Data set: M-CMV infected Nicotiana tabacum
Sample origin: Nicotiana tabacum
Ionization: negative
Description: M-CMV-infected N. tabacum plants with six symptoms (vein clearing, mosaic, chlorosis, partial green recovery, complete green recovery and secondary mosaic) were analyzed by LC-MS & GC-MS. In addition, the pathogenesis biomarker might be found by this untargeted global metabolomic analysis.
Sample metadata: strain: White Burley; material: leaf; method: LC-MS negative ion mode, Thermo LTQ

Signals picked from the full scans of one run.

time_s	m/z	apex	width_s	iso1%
215	189.2	3.0e3	2	-
215	731.1	1.1e3	4	40
215	215.9	8.5e2	3	-
215	515.4	7.2e2	7	-
215	610.8	5.1e2	6	-
215	507.4	1.8e3	3	-
215	490.5	1.2e3	4	-
215	623.3	1.2e3	2	-
215	522.2	6.9e2	5	-
215	523.6	6.6e2	4	-
215	260.1	6.0e2	2	-
215	258.4	5.2e2	5	-
216	299.2	4.6e3	2	-
216	608.4	2.7e3	3	39
216	449.3	1.7e3	3	-
216	564.3	6.9e2	5	-
216	835.4	4.0e3	2	53
216	422.1	2.7e3	3	34
216	424.2	1.2e3	4	-
216	451.3	7.7e2	10	-
216	399.3	7.2e2	23	-
216	469.3	6.9e2	6	-
216	595.4	5.4e2	6	-
217	789.2	3.3e3	3	55
217	373.2	1.4e3	3	40
217	436.2	1.1e3	2	-
217	811.2	7.7e2	3	-
217	833.2	7.1e2	4	-
217	538.3	6.1e2	4	-
217	658.8	6.0e2	4	-
217	427.3	5.9e2	6	-
217	364.4	5.6e2	7	-
217	491.4	1.2e3	6	38
217	657.4	1.1e3	3	-
217	281.1	1.0e3	17	-
217	579.2	9.5e2	3	34
217	418.3	8.0e2	8	-
217	394.2	7.9e2	2	-
217	642.0	6.6e2	3	-
218	852.4	9.6e2	5	-
218	953.5	6.6e2	5	60
218	594.3	5.1e2	7	-
218	413.2	3.8e3	2	29
218	494.0	2.6e3	2	29
218	379.3	2.1e3	2	29
218	229.1	2.0e3	4	-
218	393.3	1.5e3	2	-
218	315.2	1.3e3	2	-
218	453.4	8.5e2	2	-
218	514.5	8.0e2	4	-
218	429.3	6.8e2	4	-
218	492.9	5.9e2	5	-
218	543.4	5.4e2	4	-
218	534.3	5.2e2	4	-
219	461.3	4.6e3	3	26
219	444.4	3.9e3	2	35
219	468.4	1.9e3	2	-
219	601.0	1.7e3	2	33
219	493.4	1.3e3	4	-
219	331.2	1.2e3	2	-
219	314.3	1.2e3	2	-
219	857.0	1.1e3	5	-
219	520.3	6.8e2	3	-
219	884.1	2.1e3	2	-
219	471.4	2.0e3	2	45
219	858.8	2.0e3	2	-
219	742.4	1.4e3	4	-
219	488.4	1.0e3	6	-
219	864.8	1.0e3	4	-
219	860.2	1.0e3	3	-
219	598.2	5.3e2	11	-
220	883.8	3.0e3	2	40
220	483.4	1.9e3	2	36
220	705.5	1.2e3	3	-
220	842.5	1.2e3	2	-
220	865.4	1.1e3	3	69
220	407.3	9.9e2	3	-
220	352.4	8.7e2	3	-
220	758.4	7.1e2	3	-
220	317.4	7.1e2	24	-
220	600.3	6.5e2	3	-
220	289.2	2.0e3	2	23
220	446.5	1.9e3	2	44
220	258.2	1.4e3	3	-
220	324.1	1.1e3	3	-
220	853.4	9.2e2	3	56
220	585.3	8.9e2	3	-
220	376.3	8.5e2	3	-
220	819.0	7.9e2	2	-
220	334.5	7.8e2	3	-
221	221.0	4.2e3	3	-
221	603.1	2.2e3	3	41
221	720.4	2.0e3	3	36
221	851.3	1.6e3	3	-
221	805.4	1.1e3	3	-
221	499.4	9.9e2	3	-
221	559.5	5.2e2	9	-
221	420.3	1.2e3	2	-
221	764.3	6.9e2	5	51
221	736.4	5.5e2	5	-
222	350.2	1.2e3	3	-
222	349.3	6.4e2	7	-
222	937.8	5.2e2	3	-
222	206.5	1.5e3	3	-
222	375.3	1.3e3	5	-
222	517.3	1.1e3	3	-
222	265.1	8.2e2	9	-
222	542.5	6.4e2	3	-
222	500.4	5.8e2	7	-
223	819.3	2.2e3	3	-
223	480.7	9.2e2	7	-
223	307.1	7.2e2	7	-
223	479.4	6.6e2	6	-
223	501.3	6.6e2	8	-
223	305.0	5.6e2	8	-
223	381.2	5.6e2	9	-
223	509.4	3.1e3	2	25
223	884.4	1.6e3	2	-
223	891.1	1.2e3	3	35
223	526.3	8.5e2	6	-
223	485.2	8.3e2	4	-
223	547.3	5.8e2	10	-
223	459.3	5.3e2	22	-
224	341.2	2.0e3	5	31
224	713.3	6.1e2	2	-
224	405.3	1.1e3	4	-
224	192.3	9.4e2	6	-
224	625.3	6.9e2	4	-
224	600.0	5.7e2	5	-
225	321.1	3.8e3	2	19
225	253.1	2.3e3	3	-
225	86.2	1.4e3	18	-
225	267.0	1.2e3	5	-
225	965.6	9.5e2	4	65
225	224.2	8.2e2	7	-
225	236.3	7.7e2	18	-
225	396.1	6.1e2	5	-
225	316.3	6.0e2	5	-
225	455.3	5.8e2	7	-
226	243.1	3.2e3	5	-
226	703.4	2.6e3	2	49
226	965.4	1.3e3	4	47
226	424.3	1.2e3	3	-
226	632.5	1.2e3	3	37
226	351.2	1.2e3	2	-
226	403.1	9.4e2	3	-
226	352.0	7.2e2	4	-
226	404.1	5.8e2	15	-
226	378.4	5.2e2	11	-
226	293.3	1.9e3	2	-
226	617.4	1.1e3	3	38
226	338.2	6.4e2	5	-
226	477.4	5.6e2	18	-
227	250.8	1.5e3	7	-
227	373.0	1.3e3	2	-
227	576.5	1.2e3	3	52
227	809.4	1.2e3	3	-
227	337.2	1.0e3	5	-
227	659.4	5.1e2	3	-
227	289.1	4.1e3	2	19
227	444.4	3.3e3	3	-
227	487.2	1.1e3	3	-
227	696.5	7.7e2	5	-
227	328.3	6.4e2	5	-
227	697.4	6.2e2	6	-
227	400.5	6.2e2	9	-
227	416.4	5.8e2	6	-
228	698.4	1.7e3	3	-
228	327.3	1.5e3	4	-
228	461.3	1.2e3	3	-
228	387.2	1.0e3	4	-
228	428.5	1.0e3	4	-
228	533.3	8.2e2	3	-
228	834.2	5.4e2	5	-
228	325.3	3.9e3	2	24
228	281.4	2.0e3	2	-
228	475.5	1.5e3	2	-
228	443.3	1.3e3	3	-
228	852.5	1.3e3	2	-
228	160.3	1.3e3	10	-
228	313.3	1.2e3	3	-
228	280.4	1.0e3	5	-
228	476.5	8.1e2	3	-
228	363.2	7.4e2	3	-
228	427.2	5.9e2	12	-
229	819.4	3.3e3	3	60
229	439.2	2.3e3	2	38
229	319.4	2.2e3	4	20
229	329.3	2.0e3	3	-
229	441.2	1.8e3	4	22
229	453.3	1.5e3	3	-
229	409.3	7.7e2	3	-
229	841.3	6.2e2	4	-
229	857.3	4.8e3	2	27
229	864.4	2.0e3	2	58
229	417.2	1.6e3	3	-
229	825.5	1.5e3	3	66
229	345.4	1.3e3	3	-
229	870.5	9.1e2	2	-
229	847.3	9.0e2	7	-
229	863.4	6.7e2	5	-
229	855.5	5.4e2	5	-
230	339.2	2.1e3	3	-
230	632.3	1.1e3	3	-
230	414.9	5.9e2	4	-
230	661.4	9.4e2	6	-
230	178.2	9.2e2	13	-
230	612.4	6.3e2	8	59
230	885.5	5.1e2	4	-
231	482.3	1.6e3	2	-
231	350.4	1.3e3	5	-
231	364.6	6.4e2	4	-
231	636.1	5.7e2	6	-
231	519.4	2.0e3	4	29
231	445.3	2.0e3	2	-
231	701.3	1.5e3	2	-
231	533.4	7.4e2	11	-
231	521.4	7.0e2	8	-
231	636.6	6.7e2	5	-
231	435.2	6.5e2	18	-
231	635.4	5.9e2	14	-
231	422.5	5.9e2	8	-
231	520.2	5.2e2	7	-
232	369.2	3.3e3	2	34
232	285.3	2.5e3	3	24
232	429.3	1.9e3	3	37
232	301.3	1.8e3	2	32
232	343.3	1.2e3	4	-
232	509.3	1.0e3	3	-
232	527.4	9.1e2	8	-
232	391.2	8.5e2	3	-
232	355.2	7.4e2	3	-
232	423.3	5.7e2	5	-
232	473.3	5.1e2	10	-
232	515.3	9.2e2	3	-
232	385.2	6.4e2	7	-
232	713.3	5.6e2	6	-
233	468.4	3.6e3	2	30
233	453.3	1.7e3	3	-
233	587.0	1.3e3	2	52
233	220.3	9.5e2	8	-
233	543.3	9.1e2	3	52
233	609.3	6.3e2	4	-
233	599.6	5.9e2	4	-
233	671.0	5.6e2	4	-
233	501.3	5.4e2	13	-
233	485.4	4.3e3	3	26
233	827.4	1.4e3	3	50
233	402.4	1.0e3	5	-
233	849.2	7.5e2	4	-
233	314.3	5.6e2	10	-
233	542.6	5.6e2	4	-
234	449.3	3.8e3	3	33
234	315.2	1.8e3	3	-
234	282.3	1.6e3	3	-
234	250.9	1.4e3	5	-
234	373.2	7.9e2	15	-
234	353.2	6.9e2	4	-
234	843.4	5.3e2	5	-
234	448.5	5.2e2	10	-
234	512.1	1.3e3	3	35
234	484.8	1.2e3	4	-
234	222.1	8.4e2	7	-
235	733.2	3.2e3	3	53
235	732.5	1.3e3	3	-
235	377.2	9.6e2	8	-
235	437.2	9.6e2	4	-
235	277.2	2.7e3	3	-
235	278.2	1.7e3	2	-
235	193.0	1.3e3	5	-
235	361.2	8.1e2	5	-
236	967.6	1.5e3	2	-
236	340.2	8.2e2	4	-
236	476.4	5.2e2	13	-
236	481.2	2.6e3	11	-
236	221.1	2.6e3	3	-
236	906.3	2.1e3	2	61
236	659.4	1.6e3	8	52
236	250.4	1.5e3	4	-
236	467.3	1.2e3	4	-
236	969.0	1.1e3	3	-
236	419.3	9.6e2	8	-
236	351.0	9.0e2	5	-
236	552.2	8.5e2	2	-
236	342.3	7.7e2	7	-
236	532.1	7.2e2	5	-
236	662.6	5.8e2	6	-
236	354.3	5.5e2	12	-
236	575.2	5.4e2	4	-
237	249.2	2.0e3	4	-
237	598.5	1.6e3	3	42
237	490.8	1.3e3	2	-
237	631.4	1.2e3	3	48
237	364.6	9.5e2	4	-
237	416.5	9.0e2	2	-
237	553.2	8.3e2	3	-
237	641.5	7.2e2	4	49
237	968.3	6.4e2	5	-
237	826.3	5.7e2	5	-
237	510.3	5.2e2	12	-
237	464.4	5.1e2	6	-
237	495.3	5.1e2	10	-
237	300.4	3.6e3	2	-
237	440.8	1.4e3	1	-
237	465.0	8.5e2	3	-
237	623.3	6.7e2	11	-
237	386.4	6.5e2	7	-
237	287.1	5.5e2	10	-
237	293.2	5.4e2	7	-
237	714.9	5.3e2	5	-
238	875.8	1.6e3	4	-
238	515.2	6.4e2	8	-
238	251.1	1.0e3	5	-
238	537.4	6.1e2	17	-
238	378.8	5.2e2	5	-
239	389.3	2.1e3	5	-
239	517.3	1.5e3	3	-
239	863.5	8.7e2	2	-
239	615.6	8.1e2	5	-
239	409.0	7.6e2	7	-
239	597.4	7.2e2	9	-
239	289.1	6.6e2	5	-
239	593.4	5.2e2	2	-
239	489.3	1.4e3	3	-
239	469.3	1.3e3	3	-
239	614.6	7.7e2	9	-
239	410.4	7.3e2	6	-
239	997.3	5.8e2	3	-
239	607.2	5.6e2	10	-
239	842.3	5.5e2	3	63
240	595.5	8.6e2	3	-
240	739.0	6.5e2	4	-
240	362.2	6.1e2	4	-
240	551.3	6.0e2	3	-
240	459.1	5.8e2	3	-
240	578.5	5.2e2	8	-
240	585.7	5.1e2	3	-
240	387.2	4.6e3	3	32
240	310.1	1.8e3	3	-
240	889.2	1.2e3	2	56
240	312.3	9.5e2	5	-
240	634.5	9.3e2	6	-
240	370.3	8.7e2	3	-
241	655.4	1.4e3	3	-
241	390.4	8.9e2	5	-
241	291.2	8.0e2	3	-
241	717.0	6.7e2	4	-
241	474.5	1.3e3	3	-
241	479.3	1.1e3	4	-
241	406.2	1.1e3	3	-
241	966.7	8.8e2	4	-
241	407.3	8.4e2	10	-
241	408.3	6.5e2	7	-
241	441.4	5.8e2	5	-
242	371.3	3.9e3	3	25
242	673.3	1.6e3	3	47
242	535.3	1.0e3	5	-
242	967.4	8.3e2	6	-
242	451.3	7.9e2	3	-
242	336.3	5.3e2	7	-
242	202.1	5.1e2	13	-
242	250.8	1.5e3	9	-
242	237.1	1.1e3	5	-
242	430.2	7.3e2	3	-
242	577.3	7.1e2	18	-
242	509.2	5.8e2	8	-
242	499.2	5.5e2	5	-
243	457.2	1.6e3	4	-
243	395.3	1.5e3	2	36
243	365.1	7.7e2	6	-
243	597.3	7.4e2	8	-
243	657.4	7.2e2	6	-
243	452.4	5.1e2	13	-
243	285.2	3.6e3	2	-
243	491.4	1.3e3	5	-
243	517.3	1.2e3	3	-
243	348.1	1.2e3	3	-
243	273.0	1.1e3	20	-
243	564.5	1.0e3	4	-
243	579.1	6.5e2	4	-
243	645.4	5.9e2	5	-
244	265.1	4.5e3	2	17
244	264.4	2.3e3	3	-
244	326.1	1.8e3	2	-
244	651.3	1.2e3	2	-
244	492.4	9.0e2	7	-
244	370.4	7.9e2	2	-
244	723.1	6.1e2	4	-
244	534.1	5.5e2	7	-
244	303.3	9.9e2	2	-
244	282.1	9.4e2	5	-
244	357.2	9.2e2	5	-
244	516.7	7.1e2	5	-
244	305.3	5.4e2	9	-
245	271.1	1.0e3	8	-
245	280.5	8.9e2	5	-
245	298.2	7.8e2	3	-
245	769.3	6.6e2	5	-
245	347.1	5.9e2	7	-
245	904.8	5.3e2	4	-
